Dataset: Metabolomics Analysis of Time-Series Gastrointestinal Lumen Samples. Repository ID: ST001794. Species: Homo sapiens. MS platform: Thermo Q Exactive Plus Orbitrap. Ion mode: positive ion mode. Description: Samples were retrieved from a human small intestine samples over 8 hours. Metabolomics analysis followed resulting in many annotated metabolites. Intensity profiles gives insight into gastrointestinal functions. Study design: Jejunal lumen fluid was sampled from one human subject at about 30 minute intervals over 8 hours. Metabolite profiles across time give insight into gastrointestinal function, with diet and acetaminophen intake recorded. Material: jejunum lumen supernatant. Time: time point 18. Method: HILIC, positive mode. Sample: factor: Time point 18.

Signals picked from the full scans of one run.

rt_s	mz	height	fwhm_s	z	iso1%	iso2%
539	495.2096	1.8e6	5	1	18	-
539	558.1811	1.8e6	4	1	24	8
539	490.1779	1.8e6	6	1	26	10
539	152.1082	9.1e5	6	-	-	-
539	219.0982	8.2e5	4	-	-	-
539	147.0768	5.9e5	7	-	-	-
539	95.0494	5.7e5	36	-	-	-
539	198.0531	5.4e5	3	-	-	-
539	135.0816	5.0e5	6	-	-	-
539	325.1049	4.8e5	4	-	-	-
539	364.1547	2.8e5	3	-	-	-
539	448.1672	2.5e5	8	-	-	-
539	304.1514	2.3e5	5	-	-	-
539	489.1944	2.0e5	2	-	-	-
539	80.0497	1.9e5	5	-	-	-
539	447.3479	1.8e5	9	-	-	-
540	69.0337	2.3e6	2	-	-	-
540	204.0984	1.4e6	3	-	-	-
540	360.1302	7.6e5	7	-	-	-
540	343.1049	7.6e5	7	-	-	-
540	561.2153	5.4e5	3	-	-	-
540	403.1834	4.3e5	6	-	-	-
540	546.2159	2.7e5	2	-	-	-
540	374.1670	2.6e5	8	-	-	-
540	181.0711	2.1e6	4	1	5	-
540	289.0927	1.7e6	7	-	-	-
540	401.1776	1.6e6	11	-	-	-
540	360.1245	1.1e6	8	-	-	-
540	343.0999	8.3e5	8	-	-	-
540	271.0821	7.9e5	8	-	-	-
540	475.1782	5.5e5	6	1	27	-
540	451.1862	4.9e5	6	-	-	-
540	343.2376	3.8e5	4	-	-	-
540	626.2103	3.6e5	1	-	-	-
540	163.0526	3.4e5	4	-	-	-
540	224.1137	3.1e5	3	-	-	-
540	101.0237	2.8e5	3	-	-	-
540	480.2138	2.4e5	3	-	-	-
540	391.2850	2.4e5	3	-	-	-
540	90.2867	2.3e5	3	-	-	-
